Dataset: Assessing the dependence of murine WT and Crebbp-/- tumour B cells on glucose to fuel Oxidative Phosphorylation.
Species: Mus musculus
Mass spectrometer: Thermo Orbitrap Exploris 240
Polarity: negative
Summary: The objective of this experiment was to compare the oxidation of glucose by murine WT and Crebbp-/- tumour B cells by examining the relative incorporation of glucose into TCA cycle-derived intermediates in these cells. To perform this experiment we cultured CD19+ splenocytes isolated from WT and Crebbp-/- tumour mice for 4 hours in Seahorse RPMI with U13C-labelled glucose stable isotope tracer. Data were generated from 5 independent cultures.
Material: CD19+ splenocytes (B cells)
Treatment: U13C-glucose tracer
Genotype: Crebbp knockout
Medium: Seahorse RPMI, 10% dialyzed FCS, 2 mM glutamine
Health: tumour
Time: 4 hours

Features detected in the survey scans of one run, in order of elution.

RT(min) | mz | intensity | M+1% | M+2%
6.81 | 197.082 | 4.5e4 | - | -
6.83 | 98.025 | 4.6e5 | - | -
6.83 | 383.177 | 2.7e5 | - | -
6.83 | 140.072 | 1.3e5 | - | -
6.83 | 134.865 | 6.5e4 | - | -
6.83 | 382.180 | 5.3e4 | - | -
6.83 | 82.954 | 5.0e4 | - | -
6.83 | 111.045 | 4.0e4 | - | -
6.83 | 523.996 | 3.9e4 | - | -
6.83 | 382.173 | 3.9e4 | - | -
6.85 | 167.837 | 3.6e5 | - | -
6.85 | 169.834 | 3.4e5 | - | -
6.85 | 99.009 | 2.0e5 | - | -
6.85 | 226.013 | 1.8e5 | - | -
6.85 | 126.905 | 9.0e4 | - | -
6.85 | 74.962 | 6.1e4 | - | -
6.85 | 377.157 | 5.9e4 | - | -
6.85 | 173.829 | 5.7e4 | - | -
6.85 | 172.832 | 4.3e4 | - | -
6.85 | 130.023 | 4.1e4 | - | -
6.86 | 224.013 | 3.5e5 | - | -
6.86 | 184.062 | 1.7e5 | - | -
6.86 | 172.830 | 1.5e5 | - | -
6.86 | 171.832 | 1.4e5 | - | -
6.86 | 257.819 | 6.9e4 | - | -
6.86 | 255.822 | 6.6e4 | - | -
6.86 | 174.829 | 5.7e4 | - | -
6.86 | 281.972 | 3.9e4 | - | -
6.86 | 250.087 | 3.9e4 | - | -
6.86 | 167.052 | 3.8e4 | - | -
6.88 | 170.833 | 2.5e5 | - | -
6.88 | 74.025 | 1.9e5 | - | -
6.88 | 168.836 | 1.5e5 | - | -
6.88 | 165.058 | 1.1e5 | - | -
6.88 | 245.050 | 8.4e4 | - | -
6.88 | 308.058 | 7.0e4 | - | -
6.88 | 435.101 | 6.2e4 | - | -
6.88 | 264.005 | 6.2e4 | - | -
6.88 | 456.139 | 4.1e4 | - | -
6.88 | 316.880 | 4.0e4 | - | -
6.88 | 269.016 | 3.9e4 | - | -
6.88 | 117.056 | 3.8e4 | - | -
6.89 | 197.808 | 7.7e5 | - | -
6.89 | 134.895 | 7.0e5 | - | -
6.89 | 195.811 | 5.7e5 | - | -
6.89 | 199.805 | 4.2e5 | - | -
6.89 | 136.892 | 2.0e5 | - | -
6.89 | 398.180 | 1.1e5 | - | -
6.89 | 209.074 | 9.4e4 | - | -
6.89 | 135.895 | 7.7e4 | - | -
6.95 | 357.197 | 6.0e4 | - | -
6.97 | 178.072 | 1.3e5 | - | -
6.97 | 470.009 | 1.0e5 | - | -
6.97 | 80.012 | 4.8e4 | - | -
6.97 | 220.936 | 4.4e4 | - | -
6.98 | 170.997 | 7.1e5 | - | -
6.98 | 250.037 | 1.8e5 | - | -
6.98 | 290.029 | 1.0e5 | - | -
6.98 | 79.957 | 7.9e4 | - | -
6.98 | 268.071 | 7.0e4 | - | -
6.98 | 410.042 | 6.8e4 | - | -
6.98 | 399.124 | 5.1e4 | - | -
6.98 | 156.943 | 4.1e4 | - | -
7.00 | 377.142 | 5.5e5 | 14 | -
7.00 | 206.047 | 5.3e5 | 7 | 7
7.00 | 181.072 | 4.2e5 | - | -
7.00 | 355.098 | 2.4e5 | - | -
7.00 | 240.022 | 6.3e4 | - | -
7.00 | 395.090 | 5.4e4 | - | -
7.00 | 527.132 | 4.8e4 | - | -
7.00 | 162.960 | 3.8e4 | - | -
7.02 | 135.971 | 1.1e5 | - | -
7.02 | 632.256 | 1.0e5 | 27 | -
7.02 | 167.054 | 6.7e4 | - | -
7.02 | 166.059 | 5.4e4 | - | -
7.03 | 167.837 | 3.2e5 | - | -
7.03 | 169.834 | 2.3e5 | - | -
7.03 | 74.025 | 1.5e5 | - | -
7.03 | 283.081 | 1.4e5 | - | -
7.03 | 275.054 | 1.2e5 | - | -
7.03 | 285.078 | 5.8e4 | - | -
7.03 | 280.071 | 4.5e4 | - | -
7.03 | 273.076 | 4.2e4 | - | -
7.05 | 194.940 | 5.2e4 | - | -
7.06 | 154.947 | 2.8e5 | - | -
7.06 | 343.063 | 1.6e5 | - | -
7.06 | 381.203 | 1.2e5 | - | -
7.06 | 272.019 | 1.2e5 | - | -
7.06 | 298.914 | 7.4e4 | - | -
7.06 | 240.143 | 4.6e4 | - | -
7.08 | 421.168 | 1.3e5 | - | -
7.08 | 305.994 | 6.0e4 | - | -
7.09 | 170.997 | 7.6e5 | - | -
7.09 | 312.011 | 1.0e5 | - | -
7.11 | 118.051 | 6.3e5 | - | -
7.11 | 95.976 | 6.5e4 | - | -
7.11 | 288.058 | 6.3e4 | - | -
7.11 | 491.991 | 5.6e4 | - | -
7.11 | 379.138 | 5.1e4 | - | -
7.11 | 505.151 | 4.8e4 | - | -
7.11 | 469.013 | 3.8e4 | - | -
7.13 | 122.968 | 6.1e4 | - | -
7.13 | 266.038 | 5.4e4 | - | -
7.13 | 392.031 | 4.5e4 | - | -
7.14 | 221.053 | 7.6e5 | - | -
7.14 | 223.050 | 2.8e5 | - | -
7.14 | 116.929 | 2.4e5 | - | -
7.16 | 195.051 | 1.2e5 | - | -
7.16 | 169.051 | 4.4e4 | - | -
7.16 | 270.102 | 3.8e4 | - | -
7.17 | 306.150 | 9.2e4 | - | -
7.17 | 211.001 | 8.5e4 | - | -
7.17 | 247.104 | 5.1e4 | - | -
7.17 | 215.012 | 4.2e4 | - | -
7.17 | 190.036 | 4.2e4 | - | -
7.19 | 135.093 | 7.4e5 | - | -
7.19 | 366.162 | 9.4e4 | - | -
7.19 | 329.077 | 7.1e4 | - | -
7.19 | 158.044 | 7.1e4 | - | -
7.19 | 216.018 | 6.8e4 | - | -
7.19 | 358.135 | 5.9e4 | - | -
7.19 | 348.087 | 4.0e4 | - | -
7.20 | 259.091 | 3.0e5 | - | -
7.20 | 307.095 | 2.2e5 | 15 | 13
7.20 | 329.139 | 2.1e5 | 14 | -
7.20 | 293.016 | 1.1e5 | 26 | -
7.20 | 72.009 | 8.0e4 | - | -
7.20 | 174.009 | 5.3e4 | - | -
7.20 | 562.208 | 4.2e4 | - | -
7.20 | 201.071 | 4.1e4 | - | -
7.20 | 239.077 | 3.8e4 | - | -
7.22 | 310.078 | 3.0e5 | 13 | -
7.22 | 292.067 | 1.5e5 | - | -
7.22 | 298.114 | 1.4e5 | - | -
7.22 | 369.993 | 1.1e5 | - | -
7.22 | 303.131 | 6.9e4 | - | -
7.22 | 607.252 | 4.0e4 | - | -
7.22 | 183.066 | 3.9e4 | - | -
7.22 | 540.227 | 3.8e4 | - | -
7.23 | 142.999 | 4.2e4 | - | -
7.23 | 328.925 | 4.2e4 | - | -
7.25 | 167.066 | 6.9e4 | - | -
7.25 | 289.050 | 4.6e4 | - | -
7.27 | 411.090 | 4.1e4 | - | -
7.28 | 173.958 | 1.5e5 | 14 | -
7.28 | 355.182 | 1.3e5 | - | -
7.28 | 185.076 | 1.2e5 | - | -
7.28 | 396.164 | 9.4e4 | - | -
7.28 | 105.038 | 8.7e4 | - | -
7.28 | 191.035 | 7.1e4 | - | -
7.28 | 83.014 | 5.0e4 | - | -
7.28 | 250.064 | 4.4e4 | - | -
7.30 | 129.019 | 6.6e5 | - | -
7.30 | 92.035 | 1.8e5 | - | -
7.30 | 106.041 | 1.1e5 | - | -
7.30 | 174.955 | 1.1e5 | - | -
7.30 | 235.954 | 8.5e4 | - | -
7.30 | 367.027 | 8.3e4 | - | -
7.30 | 313.931 | 5.1e4 | - | -
7.31 | 254.015 | 2.1e5 | - | -
7.31 | 577.097 | 1.9e5 | - | -
7.31 | 166.051 | 4.4e4 | - | -
7.33 | 111.009 | 1.1e5 | - | -
7.33 | 215.033 | 7.4e4 | - | -
7.33 | 568.165 | 5.1e4 | - | -
7.33 | 236.005 | 4.5e4 | - | -
7.34 | 313.051 | 3.2e5 | - | -
7.34 | 375.950 | 3.2e5 | 18 | 15
7.34 | 272.883 | 2.3e5 | - | -
7.34 | 572.080 | 2.1e5 | 18 | 21
7.34 | 195.906 | 1.3e5 | - | -
7.34 | 546.183 | 1.3e5 | - | -
7.34 | 248.072 | 7.7e4 | - | -
7.34 | 124.004 | 6.4e4 | - | -
7.34 | 582.114 | 6.1e4 | - | -
7.34 | 316.135 | 5.7e4 | - | -
7.34 | 353.043 | 5.5e4 | - | -
7.34 | 92.022 | 3.8e4 | - | -
7.34 | 406.064 | 3.8e4 | - | -
7.36 | 482.092 | 2.7e5 | - | -
7.36 | 299.969 | 1.2e5 | - | -
7.36 | 298.972 | 1.2e5 | 27 | -
7.36 | 671.198 | 1.0e5 | - | -
7.36 | 372.119 | 6.2e4 | - | -
7.36 | 693.180 | 6.1e4 | - | -
7.36 | 134.047 | 3.8e4 | - | -
7.37 | 239.140 | 2.7e5 | - | -
7.37 | 607.107 | 1.9e5 | - | -
7.37 | 479.924 | 1.0e5 | - | -
7.37 | 403.555 | 9.1e4 | 42 | -
7.37 | 419.957 | 8.8e4 | - | -
7.37 | 808.119 | 8.8e4 | - | -
7.37 | 304.071 | 6.4e4 | - | -
7.37 | 629.089 | 6.1e4 | - | -
7.37 | 94.982 | 3.9e4 | - | -
7.37 | 134.865 | 3.7e4 | - | -
7.39 | 585.125 | 4.5e5 | 18 | 20
7.39 | 401.946 | 2.3e5 | - | -
7.39 | 460.110 | 2.0e5 | - | -
7.39 | 165.058 | 1.1e5 | - | -
7.39 | 304.980 | 9.2e4 | - | -
7.39 | 289.002 | 5.1e4 | - | -
7.39 | 179.035 | 4.3e4 | - | -
7.40 | 521.033 | 4.9e5 | - | -
7.40 | 411.984 | 1.1e5 | - | -
7.40 | 732.122 | 1.0e5 | - | -
7.40 | 857.137 | 1.0e5 | - | -
7.40 | 668.031 | 7.0e4 | - | -
7.40 | 312.107 | 4.0e4 | - | -
7.42 | 646.048 | 2.9e5 | - | -
7.42 | 329.124 | 1.0e5 | - | -
7.42 | 523.029 | 9.1e4 | - | -
7.42 | 854.625 | 5.4e4 | 83 | -
7.42 | 662.012 | 4.6e4 | - | -
7.42 | 435.929 | 3.7e4 | - | -
7.44 | 710.139 | 2.9e5 | 22 | 23
7.44 | 79.957 | 2.6e5 | - | -
7.44 | 771.064 | 2.4e5 | 17 | -
7.44 | 374.037 | 1.1e5 | - | -
7.44 | 165.058 | 1.1e5 | - | -
7.44 | 400.950 | 5.6e4 | - | -
7.44 | 885.087 | 5.6e4 | 88 | -
7.44 | 874.596 | 5.1e4 | 55 | -
7.44 | 402.946 | 5.1e4 | - | -
7.44 | 521.021 | 4.1e4 | - | -
7.44 | 822.579 | 4.0e4 | - | -
7.45 | 749.081 | 7.3e5 | 23 | 26
7.45 | 874.096 | 5.3e5 | 29 | 30
7.45 | 835.154 | 2.5e5 | 25 | 26
7.45 | 896.078 | 1.2e5 | 28 | -
7.45 | 131.054 | 8.5e4 | - | -
7.45 | 811.588 | 8.2e4 | 49 | -
7.45 | 648.044 | 7.3e4 | - | -
7.45 | 536.997 | 6.1e4 | - | -
7.45 | 250.021 | 5.6e4 | - | -
7.47 | 316.034 | 5.5e5 | 11 | -
7.47 | 125.007 | 2.0e5 | - | -
7.47 | 125.004 | 1.0e5 | - | -
7.47 | 298.024 | 9.3e4 | - | -
7.47 | 341.979 | 6.7e4 | - | -
7.47 | 792.118 | 6.7e4 | 51 | -
7.47 | 793.046 | 5.7e4 | - | -
7.48 | 286.978 | 9.5e4 | - | -
7.48 | 396.018 | 9.3e4 | - | -
7.48 | 773.059 | 5.9e4 | - | -
7.48 | 522.037 | 4.7e4 | - | -
7.48 | 647.051 | 4.5e4 | - | -
7.50 | 310.091 | 4.9e5 | - | -
7.50 | 300.039 | 3.2e5 | 13 | -
7.50 | 318.096 | 1.1e5 | - | -
7.50 | 396.006 | 8.8e4 | - | -
7.50 | 239.092 | 4.0e4 | - | -
7.51 | 174.017 | 3.2e5 | 8 | -
7.51 | 543.015 | 1.2e5 | - | -
7.51 | 630.121 | 9.1e4 | - | -
7.51 | 197.975 | 7.2e4 | - | -
7.51 | 414.064 | 5.6e4 | - | -
7.51 | 755.135 | 5.0e4 | - | -
7.51 | 124.013 | 4.9e4 | - | -
7.51 | 243.018 | 4.2e4 | - | -
7.51 | 124.012 | 4.0e4 | - | -
7.51 | 841.209 | 3.8e4 | - | -
7.53 | 91.050 | 8.1e5 | - | -
7.53 | 505.106 | 1.2e5 | - | -
7.53 | 124.011 | 1.1e5 | - | -
7.53 | 171.006 | 8.1e4 | - | -
7.53 | 381.110 | 7.4e4 | - | -
7.53 | 527.088 | 5.0e4 | - | -
7.54 | 88.040 | 7.7e5 | - | -
7.54 | 418.001 | 1.6e5 | - | -
7.54 | 337.091 | 1.4e5 | - | -
7.54 | 187.061 | 1.4e5 | - | -
7.54 | 310.997 | 1.0e5 | - | -
7.54 | 165.058 | 1.0e5 | - | -
7.54 | 506.218 | 9.4e4 | - | -
7.54 | 591.179 | 8.2e4 | - | -
7.54 | 90.047 | 4.3e4 | - | -
7.54 | 652.103 | 4.1e4 | - | -
7.54 | 484.088 | 3.7e4 | - | -
7.56 | 130.062 | 1.8e5 | - | -
7.56 | 164.000 | 1.7e5 | - | -
7.56 | 629.089 | 5.4e4 | - | -
7.56 | 167.054 | 4.7e4 | - | -
7.56 | 424.055 | 4.1e4 | - | -
7.56 | 613.161 | 4.0e4 | - | -
7.56 | 254.103 | 3.9e4 | - | -
7.56 | 388.068 | 3.9e4 | - | -
7.57 | 129.019 | 5.7e5 | - | -
7.57 | 277.059 | 1.7e5 | - | -
7.57 | 546.183 | 1.1e5 | - | -
7.57 | 106.041 | 9.0e4 | - | -
7.57 | 364.092 | 5.8e4 | - | -
7.57 | 355.182 | 5.0e4 | - | -
7.57 | 277.048 | 4.7e4 | - | -
7.59 | 341.150 | 1.7e5 | - | -
7.59 | 319.106 | 6.6e4 | - | -
7.59 | 488.147 | 6.0e4 | - | -
7.59 | 229.972 | 5.1e4 | - | -
7.59 | 152.044 | 3.9e4 | - | -
7.59 | 315.047 | 3.8e4 | - | -
7.61 | 313.051 | 3.3e5 | - | -
7.61 | 375.950 | 2.8e5 | 13 | 14
7.61 | 693.180 | 5.3e4 | - | -
7.61 | 269.964 | 4.9e4 | - | -
7.61 | 460.048 | 4.0e4 | - | -
7.62 | 116.929 | 3.4e5 | - | -
7.62 | 568.165 | 4.4e4 | - | -
7.64 | 353.043 | 7.0e4 | - | -
7.64 | 210.932 | 4.9e4 | - | -
7.64 | 419.015 | 3.8e4 | - | -
7.64 | 524.139 | 3.8e4 | - | -
7.65 | 272.883 | 1.6e5 | - | -
7.65 | 195.906 | 1.6e5 | - | -
7.65 | 250.037 | 1.2e5 | - | -
7.65 | 168.043 | 6.1e4 | - | -
7.65 | 192.911 | 5.3e4 | - | -
7.65 | 298.914 | 4.4e4 | - | -
7.65 | 170.102 | 4.2e4 | - | -
7.67 | 206.047 | 3.4e5 | 8 | -
7.67 | 355.098 | 1.1e5 | - | -
7.67 | 276.932 | 8.7e4 | - | -
7.67 | 235.954 | 7.0e4 | - | -
7.67 | 421.168 | 5.9e4 | - | -
7.67 | 268.071 | 4.4e4 | - | -
7.67 | 444.199 | 4.0e4 | - | -
7.68 | 377.142 | 2.6e5 | 15 | 11
7.68 | 232.925 | 2.3e5 | - | -
7.68 | 174.955 | 1.2e5 | - | -
7.68 | 208.935 | 1.1e5 | - | -
7.68 | 319.100 | 7.9e4 | - | -
7.68 | 290.029 | 6.5e4 | - | -
7.68 | 258.921 | 6.4e4 | - | -
7.68 | 312.011 | 5.7e4 | - | -
7.68 | 305.994 | 5.0e4 | - | -
7.68 | 266.038 | 4.7e4 | - | -
7.68 | 328.027 | 4.4e4 | - | -
7.68 | 411.090 | 3.8e4 | - | -
7.68 | 220.936 | 3.7e4 | - | -
7.70 | 154.947 | 2.6e5 | - | -
7.70 | 281.978 | 1.9e5 | - | -
7.70 | 173.957 | 1.5e5 | 13 | -
7.70 | 108.013 | 1.3e5 | - | -
7.70 | 343.063 | 1.0e5 | - | -
7.70 | 198.954 | 1.0e5 | - | -
7.70 | 272.019 | 7.9e4 | - | -
7.70 | 336.898 | 6.9e4 | - | -
7.70 | 297.056 | 6.8e4 | - | -
7.70 | 122.968 | 5.3e4 | - | -
7.70 | 470.009 | 4.3e4 | - | -
7.70 | 233.924 | 3.9e4 | - | -
7.70 | 255.009 | 3.7e4 | - | -
7.72 | 240.022 | 4.5e4 | - | -
7.72 | 248.044 | 4.0e4 | - | -
7.72 | 410.042 | 4.0e4 | - | -
7.75 | 334.105 | 3.8e5 | 11 | -
7.75 | 207.036 | 1.6e5 | - | -
7.75 | 276.064 | 1.2e5 | - | -
7.75 | 356.087 | 9.5e4 | - | -
7.75 | 331.145 | 6.6e4 | - | -
7.75 | 241.012 | 5.2e4 | - | -
7.75 | 273.008 | 4.9e4 | - | -
7.75 | 487.151 | 4.4e4 | - | -
7.75 | 426.972 | 4.0e4 | - | -
7.75 | 203.056 | 3.8e4 | - | -
7.75 | 589.219 | 3.7e4 | - | -
7.76 | 292.059 | 2.6e5 | 9 | -
7.76 | 201.019 | 1.8e5 | - | -
7.76 | 503.146 | 1.3e5 | - | -
7.76 | 397.004 | 1.2e5 | - | -
7.76 | 351.060 | 6.0e4 | - | -
7.76 | 185.042 | 5.2e4 | - | -
7.76 | 322.113 | 4.6e4 | - | -
7.76 | 502.156 | 4.5e4 | - | -
7.76 | 357.077 | 4.3e4 | - | -
7.76 | 335.082 | 4.1e4 | - | -
7.78 | 154.062 | 3.8e5 | - | -
7.78 | 320.026 | 1.2e5 | 34 | -
7.78 | 321.024 | 1.0e5 | - | -
7.78 | 460.110 | 7.2e4 | - | -
7.78 | 497.128 | 4.9e4 | - | -
7.78 | 669.134 | 3.9e4 | - | -
7.79 | 131.046 | 7.4e5 | - | -
7.79 | 329.078 | 1.7e5 | - | -
7.79 | 313.101 | 1.2e5 | - | -
7.79 | 229.044 | 6.3e4 | - | -
7.79 | 860.303 | 4.4e4 | - | -
7.79 | 456.983 | 3.8e4 | - | -
7.81 | 524.201 | 7.1e5 | 17 | 5
7.81 | 567.238 | 2.9e5 | 23 | 9
7.81 | 692.252 | 2.6e5 | 18 | -
7.81 | 459.170 | 2.3e5 | 25 | 11
7.81 | 735.289 | 1.6e5 | - | -
7.81 | 643.198 | 1.6e5 | 22 | -
7.81 | 649.216 | 1.1e5 | - | -
7.81 | 308.057 | 8.1e4 | - | -
7.81 | 627.221 | 8.1e4 | - | -
7.81 | 538.101 | 7.6e4 | - | -
7.81 | 497.139 | 7.3e4 | - | -
7.81 | 183.018 | 6.7e4 | - | -
7.81 | 670.257 | 6.1e4 | - | -
